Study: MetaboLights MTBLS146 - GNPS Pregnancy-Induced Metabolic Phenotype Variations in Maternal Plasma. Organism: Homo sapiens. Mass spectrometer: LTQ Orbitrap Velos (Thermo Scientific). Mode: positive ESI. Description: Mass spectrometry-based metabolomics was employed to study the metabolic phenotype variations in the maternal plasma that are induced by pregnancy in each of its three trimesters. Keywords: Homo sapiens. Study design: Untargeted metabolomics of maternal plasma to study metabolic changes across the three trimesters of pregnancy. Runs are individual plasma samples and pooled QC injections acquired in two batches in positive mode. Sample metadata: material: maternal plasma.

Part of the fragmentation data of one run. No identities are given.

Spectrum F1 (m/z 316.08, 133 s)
# +++ > 50 %
239.1142
# ++ 15–50 %
136.1759, 138.1613, 154.1267, 195.0799, 211.1011, 253.1716, 256.2045, 258.1378, 271.1235
# + ≤ 15 %
156.1297, 163.1582, 168.1082, 183.0603, 199.1166, 207.1180, 212.0971, 213.1073, 225.1084, 240.1043, 255.1674, 297.1157

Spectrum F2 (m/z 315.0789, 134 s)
# +++ > 50 %
182.0410, 257.1045
# ++ 15–50 %
239.0976
# + ≤ 15 %
136.0338, 137.1151, 138.0537, 154.0870, 156.0165, 181.0868, 195.1165, 211.1270, 225.1006, 253.0935, 255.1726, 256.1381, 258.0894, 271.1436

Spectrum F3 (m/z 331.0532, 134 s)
# +++ > 50 %
287.1261
# ++ 15–50 %
269.1054
# + ≤ 15 %
225.0529

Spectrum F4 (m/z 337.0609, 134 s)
# +++ > 50 %
203.0677, 204.0247, 217.0594, 247.0965, 279.1247
# ++ 15–50 %
175.0602, 233.0634, 291.0905
# + ≤ 15 %
132.0540, 138.0769, 146.0484, 160.0496, 178.0332, 213.0461, 221.0432, 235.0732, 248.0074, 275.1057, 277.0724, 278.0964, 293.1213, 319.0909

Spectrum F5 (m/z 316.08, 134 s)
# +++ > 50 %
239.1626
# ++ 15–50 %
136.1703, 154.1614, 156.1898, 195.1293, 211.1654, 225.1627, 253.2109, 258.1757, 271.1350
# + ≤ 15 %
166.2165, 168.1676, 181.2054, 183.1039, 197.1473, 199.1819, 207.1335, 212.1635, 213.2446, 240.1640, 255.2472, 297.1394

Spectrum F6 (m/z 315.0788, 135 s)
# +++ > 50 %
182.0553, 257.1602
# ++ 15–50 %
239.1188
# + ≤ 15 %
136.0887, 137.1260, 138.1126, 154.0369, 156.0543, 181.1826, 182.9947, 195.1138, 211.0844, 225.0936, 253.1617, 255.1049, 256.1733, 258.1419, 271.1711

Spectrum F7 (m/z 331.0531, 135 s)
# +++ > 50 %
287.1152
# ++ 15–50 %
269.0815
# + ≤ 15 %
225.0552, 271.1213

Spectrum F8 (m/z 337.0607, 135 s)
# +++ > 50 %
203.0769, 204.0149, 217.0887, 247.1141, 279.1318
# ++ 15–50 %
175.0677, 233.0972, 291.1140
# + ≤ 15 %
132.0412, 138.0976, 146.0464, 160.0704, 178.0988, 213.0811, 221.0964, 235.0911, 248.1333, 275.1363, 277.1313, 278.1051, 293.1334, 319.2348

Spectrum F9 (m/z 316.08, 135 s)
# +++ > 50 %
239.1451
# ++ 15–50 %
154.1369, 156.1258, 183.1042, 195.1183, 211.1384, 225.2046, 253.2011, 258.1560, 271.1398
# + ≤ 15 %
163.1946, 166.1609, 168.1351, 197.1213, 199.0561, 207.1555, 212.1164, 213.1403, 240.1314, 254.1754, 255.2009, 297.1534

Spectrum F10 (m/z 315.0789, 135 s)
# +++ > 50 %
182.0276, 257.1400
# ++ 15–50 %
239.0954
# + ≤ 15 %
136.0745, 137.1483, 138.0587, 154.0172, 156.0491, 168.0858, 181.1396, 182.9844, 195.0529, 211.0682, 225.1152, 253.1255, 256.1512, 258.1759, 271.1475

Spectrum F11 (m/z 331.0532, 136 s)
# +++ > 50 %
287.1267
# ++ 15–50 %
269.0774
# + ≤ 15 %
225.1096, 271.0088

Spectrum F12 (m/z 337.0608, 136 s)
# +++ > 50 %
203.1219, 204.0540, 217.1015, 247.0993, 279.1499
# ++ 15–50 %
175.0946, 233.1022
# + ≤ 15 %
132.0420, 138.0939, 146.0800, 160.0706, 178.0602, 205.0529, 221.1054, 235.1290, 248.2352, 275.1214, 277.2350, 278.2210, 291.1289, 293.1535, 319.1354

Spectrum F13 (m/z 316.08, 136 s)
# +++ > 50 %
239.1824
# ++ 15–50 %
154.1679, 156.1660, 195.1346, 211.1544, 225.1767, 253.2314, 258.1582, 271.1764
# + ≤ 15 %
166.2148, 168.1803, 183.0996, 197.1429, 199.1263, 207.1657, 212.1642, 213.1669, 240.1857, 255.2072, 297.1636

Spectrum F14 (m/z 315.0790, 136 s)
# +++ > 50 %
182.0307, 257.1375
# ++ 15–50 %
239.1098
# + ≤ 15 %
136.0708, 137.1350, 138.0815, 154.0597, 156.0446, 181.1099, 183.0814, 195.0657, 211.0941, 225.0718, 253.1340, 255.1218, 256.1129, 258.1429, 271.1634

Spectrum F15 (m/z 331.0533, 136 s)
# +++ > 50 %
287.1438
# ++ 15–50 %
269.1148
# + ≤ 15 %
225.0690

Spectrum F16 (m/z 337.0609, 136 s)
# +++ > 50 %
203.1306, 204.0548, 217.1112, 247.1637, 279.1595
# ++ 15–50 %
175.1117, 233.1385, 291.1612
# + ≤ 15 %
132.0727, 138.1273, 146.0766, 160.1354, 178.0859, 205.0681, 221.1318, 229.1914, 235.2174, 275.1283, 277.1326, 278.2224, 293.1887, 319.1773

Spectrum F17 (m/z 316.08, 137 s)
# +++ > 50 %
239.1561
# ++ 15–50 %
154.1232, 156.1641, 195.1164, 211.1299, 253.2238, 258.1519, 271.1401
# + ≤ 15 %
163.1912, 166.2003, 168.1600, 181.2001, 183.0912, 197.1217, 199.1540, 207.1375, 212.1244, 213.1428, 225.1620, 240.1656, 255.2078, 297.1448

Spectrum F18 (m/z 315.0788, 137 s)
# +++ > 50 %
182.0088, 257.1033
# ++ 15–50 %
239.0736
# + ≤ 15 %
136.0282, 137.0814, 138.0327, 153.9921, 156.1178, 181.0544, 182.9579, 195.0166, 211.0780, 225.1092, 253.1079, 255.1475, 256.1526, 258.1077, 271.0896

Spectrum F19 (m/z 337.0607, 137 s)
# +++ > 50 %
203.0845, 204.0228, 217.0984, 247.1076, 279.1263
# ++ 15–50 %
175.0795, 233.1050, 291.1030
# + ≤ 15 %
132.0389, 138.1088, 146.0728, 160.0469, 178.0810, 205.1392, 213.1201, 221.0731, 235.1273, 248.1017, 275.1349, 277.1015, 293.1288, 319.1957

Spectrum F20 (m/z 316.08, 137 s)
# +++ > 50 %
239.1306
# ++ 15–50 %
136.1550, 138.1731, 154.1234, 156.1057, 183.0376, 195.1217, 211.0994, 225.1440, 253.1797, 256.2617, 258.1240, 271.1306
# + ≤ 15 %
163.1568, 168.1214, 199.0568, 207.0686, 212.0867, 213.1231, 240.1007, 255.1778, 297.1277

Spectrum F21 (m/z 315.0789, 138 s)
# +++ > 50 %
182.0829, 257.1771
# + ≤ 15 %
136.0804, 137.1600, 138.0950, 154.1313, 156.1284, 181.1074, 183.0514, 195.0789, 211.0998, 213.2610, 225.1703, 239.1310, 253.1662, 255.1529, 256.1845, 258.1774, 271.1778

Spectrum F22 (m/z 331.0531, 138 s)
# +++ > 50 %
287.1443
# ++ 15–50 %
269.0714
# + ≤ 15 %
225.0736, 251.1058, 271.1048

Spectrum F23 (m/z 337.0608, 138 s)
# +++ > 50 %
203.0978, 204.0177, 217.0963, 247.1196, 279.1609
# ++ 15–50 %
175.0759, 233.1292
# + ≤ 15 %
132.0825, 138.1054, 146.0445, 160.1091, 178.0323, 205.0530, 213.1055, 221.0946, 235.1726, 261.1227, 275.1477, 277.0867, 278.2161, 291.1429, 293.1642

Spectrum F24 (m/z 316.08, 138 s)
# +++ > 50 %
239.1131
# ++ 15–50 %
136.1591, 138.1378, 154.1157, 156.1090, 195.0932, 211.1220, 225.1441, 253.1673, 256.2467, 258.1367, 271.1039
# + ≤ 15 %
163.1509, 168.0780, 183.0644, 199.0793, 207.1213, 212.0855, 213.1168, 240.1082, 255.2111, 297.1382

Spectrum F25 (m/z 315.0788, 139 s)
# +++ > 50 %
182.0284, 257.1330
# ++ 15–50 %
239.0677
# + ≤ 15 %
136.0740, 137.1344, 138.0758, 154.0112, 156.0125, 181.0849, 195.0483, 211.0706, 225.1203, 253.1026, 255.1093, 256.1341, 258.1193, 271.1418

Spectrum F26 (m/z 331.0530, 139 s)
# +++ > 50 %
287.1121
# ++ 15–50 %
269.0801
# + ≤ 15 %
225.0465, 270.9306

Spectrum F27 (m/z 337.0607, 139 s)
# +++ > 50 %
203.1245, 204.0340, 217.1042, 247.1227, 279.1464
# ++ 15–50 %
175.0967, 233.1138, 291.1479
# + ≤ 15 %
132.0679, 138.1066, 146.0861, 160.1088, 178.0587, 213.0729, 221.1038, 235.1166, 248.1176, 275.1766, 277.1420, 278.1375, 293.1470, 319.1440

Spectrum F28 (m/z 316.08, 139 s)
# +++ > 50 %
239.1744
# ++ 15–50 %
138.1777, 154.0980, 156.1380, 195.1445, 211.1354, 253.2263, 258.1584, 271.1499
# + ≤ 15 %
124.1683, 163.2106, 166.2116, 168.1691, 181.2050, 183.0763, 199.1309, 207.1623, 213.1874, 225.1682, 240.1469, 255.2349, 297.1289

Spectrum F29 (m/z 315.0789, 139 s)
# +++ > 50 %
182.0685, 257.1398
# ++ 15–50 %
239.1389
# + ≤ 15 %
136.0828, 137.1432, 138.1148, 154.0282, 156.0592, 195.0685, 211.0761, 225.1595, 253.1680, 255.1108, 256.1346, 258.1019, 271.1673

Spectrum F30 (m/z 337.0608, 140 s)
# +++ > 50 %
203.1321, 204.0635, 217.1158, 247.1489, 279.1559
# ++ 15–50 %
175.1165, 233.1261, 291.1515
# + ≤ 15 %
132.0649, 138.1355, 146.0770, 160.0866, 178.0495, 189.0946, 213.1227, 221.1212, 235.1805, 275.1387, 277.1519, 278.1786, 293.1543, 319.1251

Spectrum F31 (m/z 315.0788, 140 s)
# +++ > 50 %
182.0238, 257.1211
# ++ 15–50 %
239.1122
# + ≤ 15 %
136.0412, 137.1460, 138.0853, 154.0262, 156.0485, 181.0499, 183.0455, 195.0150, 211.0152, 225.1688, 253.1579, 255.0952, 256.1075, 258.1125, 271.1055

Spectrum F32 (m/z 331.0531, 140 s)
# +++ > 50 %
287.1406
# ++ 15–50 %
269.1284
# + ≤ 15 %
225.0732, 243.0868, 251.1594, 271.0997, 313.2840

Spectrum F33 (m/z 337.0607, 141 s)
# +++ > 50 %
203.0901, 204.0352, 217.0707, 247.1038, 279.1287
# ++ 15–50 %
175.0807, 233.0940, 291.0826
# + ≤ 15 %
132.0216, 138.1076, 146.0447, 160.0946, 178.0301, 213.0916, 221.0752, 235.1234, 248.1069, 275.1366, 277.1269, 278.1268, 293.1379, 319.1674

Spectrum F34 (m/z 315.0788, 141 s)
# +++ > 50 %
182.0232, 257.1220
# ++ 15–50 %
239.0646
# + ≤ 15 %
136.0410, 137.1327, 138.0385, 153.9952, 156.0915, 181.0800, 183.0123, 195.0924, 207.0767, 211.0505, 225.0506, 253.0929, 255.1006, 256.0953, 258.1242, 271.1172

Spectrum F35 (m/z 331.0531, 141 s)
# +++ > 50 %
287.0808
# ++ 15–50 %
269.0801
# + ≤ 15 %
225.0581, 271.0024

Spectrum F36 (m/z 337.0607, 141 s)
# +++ > 50 %
203.1136, 204.0431, 217.1116, 247.1303, 279.1617
# ++ 15–50 %
175.0929, 233.1001, 291.1388
# + ≤ 15 %
132.1636, 138.1131, 146.0566, 160.1681, 178.0691, 205.0248, 213.1434, 221.1155, 235.1308, 248.1232, 275.1554, 278.1611, 293.1742, 319.1041

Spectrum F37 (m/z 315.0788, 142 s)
# +++ > 50 %
182.0639, 257.1640
# + ≤ 15 %
136.1714, 137.1232, 138.0877, 154.0506, 156.0493, 181.1094, 183.1277, 195.0895, 211.0893, 225.1290, 239.1169, 253.1752, 255.1487, 256.1644, 258.1323, 271.1750

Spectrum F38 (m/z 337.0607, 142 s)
# +++ > 50 %
203.0864, 204.0195, 217.0941, 247.1076, 279.1270
# ++ 15–50 %
175.0846, 233.0722, 291.0815
# + ≤ 15 %
132.0425, 138.0828, 146.0345, 160.0638, 178.0197, 213.0650, 221.0641, 235.1506, 248.0787, 261.1001, 275.1068, 277.1656, 293.1497, 319.0865

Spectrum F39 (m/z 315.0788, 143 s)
# +++ > 50 %
182.0794, 257.1516
# ++ 15–50 %
239.1205
# + ≤ 15 %
136.1318, 137.1309, 138.0613, 154.1177, 156.0425, 183.0024, 195.0857, 207.1475, 211.0912, 213.0927, 225.1026, 253.1570, 255.1313, 256.1435, 258.1302, 271.1870

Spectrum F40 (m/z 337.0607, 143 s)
# +++ > 50 %
203.0966, 204.0277, 217.0925, 247.1270, 279.1333
# ++ 15–50 %
175.0958, 233.0818, 291.1085
# + ≤ 15 %
132.0509, 138.0825, 146.0528, 160.0548, 178.1109, 205.0679, 213.1105, 221.0914, 235.0873, 275.1304, 277.1246, 278.1083, 293.1474, 319.1942

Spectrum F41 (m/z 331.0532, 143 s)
# +++ > 50 %
287.0942
# ++ 15–50 %
269.0787
# + ≤ 15 %
225.0394, 271.1324

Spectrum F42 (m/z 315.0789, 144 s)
# +++ > 50 %
182.0364, 257.1721
# + ≤ 15 %
136.1391, 137.1123, 138.1554, 154.1075, 156.0271, 182.9957, 195.1105, 211.0747, 225.0743, 239.1131, 253.1497, 256.1607, 258.1463, 271.1934

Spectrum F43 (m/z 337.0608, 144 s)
# +++ > 50 %
203.0831, 204.0071, 217.0938, 247.1042, 279.1248
# ++ 15–50 %
175.0881, 233.1006, 291.1217
# + ≤ 15 %
132.0237, 138.1009, 146.0493, 160.0813, 178.0410, 189.0909, 213.0905, 221.0968, 235.0938, 275.1169, 277.1264, 278.1772, 293.1589, 319.1184

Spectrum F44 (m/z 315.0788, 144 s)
# +++ > 50 %
182.0320, 257.1112
# ++ 15–50 %
239.0837
# + ≤ 15 %
136.0522, 137.1131, 138.1357, 153.9923, 156.0197, 181.0695, 183.0170, 195.0961, 211.1350, 213.0537, 225.1025, 253.0997, 255.0944, 256.1260, 258.1047, 271.1487

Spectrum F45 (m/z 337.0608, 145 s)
# +++ > 50 %
203.1044, 204.0386, 217.0860, 247.1137, 279.1234
# ++ 15–50 %
175.0826, 233.1051, 291.1381
# + ≤ 15 %
132.1439, 138.0875, 146.0593, 160.0860, 178.0322, 213.1059, 221.0870, 235.1471, 248.1218, 275.1396, 277.1843, 278.2818, 293.1329, 319.0934

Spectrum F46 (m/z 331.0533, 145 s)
# +++ > 50 %
287.1171
# ++ 15–50 %
269.0896
# + ≤ 15 %
225.0619, 271.0139, 313.2816

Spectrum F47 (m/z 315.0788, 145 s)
# +++ > 50 %
182.0171, 257.1314
# ++ 15–50 %
239.1201
# + ≤ 15 %
136.1338, 137.1167, 138.0571, 153.9934, 156.0257, 181.0989, 183.0951, 195.0614, 211.0606, 225.0944, 253.1212, 255.0945, 256.1285, 258.1005, 271.1466

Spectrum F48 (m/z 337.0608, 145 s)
# +++ > 50 %
203.1212, 204.0324, 217.1011, 247.1239, 279.1404
# ++ 15–50 %
175.0914, 233.0937, 291.1071
# + ≤ 15 %
132.0857, 138.0930, 146.0880, 160.1427, 178.1359, 213.1141, 221.1165, 235.1327, 275.1571, 277.1296, 278.2038, 293.1430, 319.1402

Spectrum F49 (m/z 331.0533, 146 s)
# +++ > 50 %
287.1628
# ++ 15–50 %
269.0917
# + ≤ 15 %
225.0962, 271.1216, 313.3629

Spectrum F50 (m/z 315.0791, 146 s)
# +++ > 50 %
182.0651, 257.1718
# ++ 15–50 %
239.1291
# + ≤ 15 %
136.0785, 137.1407, 138.1113, 154.0725, 156.0633, 181.1540, 195.0739, 211.1180, 225.1776, 253.1865, 255.1815, 256.1476, 258.1512, 271.2031

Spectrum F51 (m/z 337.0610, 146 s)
# +++ > 50 %
203.1297, 204.0416, 217.1212, 247.1445, 279.1671
# ++ 15–50 %
175.0891, 233.1169, 291.1243
# + ≤ 15 %
132.0851, 138.1354, 146.1796, 160.0981, 178.0596, 189.0862, 221.1076, 235.1426, 275.1540, 277.1319, 278.1502, 293.1392, 319.1478

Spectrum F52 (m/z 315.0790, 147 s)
# +++ > 50 %
182.0168, 257.1113
# ++ 15–50 %
239.0929
# + ≤ 15 %
136.0427, 137.0968, 138.0599, 153.9860, 156.1045, 181.1848, 182.9846, 195.0671, 211.0577, 225.0963, 253.1155, 255.1599, 256.1223, 258.0778, 271.1411

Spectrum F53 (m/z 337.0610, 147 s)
# +++ > 50 %
203.1063, 204.0243, 217.0744, 247.1053, 279.1165
# ++ 15–50 %
175.0703, 233.0952, 291.1223
# + ≤ 15 %
132.0446, 138.1056, 146.0803, 160.1060, 178.1171, 213.0946, 221.0896, 235.1459, 248.0379, 275.1340, 277.1060, 278.1383, 293.1345, 319.0764

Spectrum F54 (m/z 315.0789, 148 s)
# +++ > 50 %
182.0400, 257.0966
# ++ 15–50 %
239.0788
# + ≤ 15 %
136.0413, 137.1155, 138.0575, 154.0221, 156.0313, 181.1499, 182.9969, 195.1355, 211.0367, 225.1003, 253.0948, 256.1139, 258.0916, 271.1464

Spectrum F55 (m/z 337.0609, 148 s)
# +++ > 50 %
203.1238, 204.0362, 217.1163, 247.1404, 279.1439
# ++ 15–50 %
175.1032, 233.1018, 291.1219
# + ≤ 15 %
132.0669, 138.1148, 146.0922, 160.1035, 178.0085, 213.1198, 221.1176, 235.1231, 261.2339, 275.1567, 277.1266, 278.2492, 293.1566, 319.2106

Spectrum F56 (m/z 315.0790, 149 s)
# +++ > 50 %
182.0337, 257.1098
# ++ 15–50 %
239.0962
# + ≤ 15 %
136.0229, 137.1358, 138.0804, 154.0257, 156.0315, 181.0692, 183.0514, 195.0948, 211.0796, 225.1176, 253.1221, 255.0917, 256.1438, 258.1146, 271.1339

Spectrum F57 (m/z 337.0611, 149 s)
# +++ > 50 %
203.0815, 204.0000, 217.0469, 247.0769, 279.1349
# ++ 15–50 %
175.0788, 233.0629, 291.0885
# + ≤ 15 %
132.0281, 138.0592, 146.0304, 160.0572, 178.0258, 213.0718, 221.1035, 235.1239, 275.0890, 277.1032, 278.1185, 293.1469, 319.0938

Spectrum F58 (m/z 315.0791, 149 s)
# +++ > 50 %
182.0225, 257.1059
# ++ 15–50 %
239.0738
# + ≤ 15 %
136.0386, 137.1202, 138.0416, 153.9808, 156.0453, 182.9885, 195.1149, 211.0193, 225.0813, 253.1347, 255.1174, 256.1184, 258.0998, 271.1111

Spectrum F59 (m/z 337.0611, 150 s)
# +++ > 50 %
203.1020, 204.0306, 217.0828, 247.0974, 279.1139
# ++ 15–50 %
175.0922, 233.0936, 291.1040
# + ≤ 15 %
132.0618, 138.1211, 146.0709, 160.1550, 178.0493, 213.1560, 221.0951, 235.0969, 275.1396, 277.0920, 278.1327, 293.1165, 319.1241

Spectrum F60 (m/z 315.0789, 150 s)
# +++ > 50 %
182.0377, 257.1103
# ++ 15–50 %
239.1035
# + ≤ 15 %
136.0278, 137.1781, 138.0601, 154.0285, 155.9718, 181.0905, 183.0760, 195.0292, 211.0697, 225.0705, 253.1341, 255.1985, 256.1043, 258.1161, 271.1322

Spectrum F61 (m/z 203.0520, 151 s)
# +++ > 50 %
158.0271, 185.0667
# ++ 15–50 %
100.1338, 116.1500, 118.1267, 143.0076, 157.1393, 159.0817, 160.1675, 172.1666, 175.1500
# + ≤ 15 %
72.0973, 112.1397, 114.1167, 125.1423, 130.0723, 131.0633, 135.0242, 150.1339, 171.1636, 173.0730, 186.1539

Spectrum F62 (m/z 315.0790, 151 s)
# +++ > 50 %
182.0888, 257.1833
# ++ 15–50 %
239.1397
# + ≤ 15 %
136.0949, 137.1800, 138.1109, 154.0305, 156.0815, 183.0667, 195.0707, 211.1305, 225.1678, 253.1514, 255.1716, 256.2112, 258.1670, 271.1990

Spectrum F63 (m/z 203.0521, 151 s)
# +++ > 50 %
185.0824
# ++ 15–50 %
116.0753, 143.0535, 147.1670, 157.1167, 158.1744, 159.0980, 172.1166, 175.1428
# + ≤ 15 %
107.1316, 113.1081, 125.1215, 131.0046, 132.1669, 135.0661, 145.1553, 150.1555, 160.1231, 171.0104, 172.9700, 186.1721, 188.2322
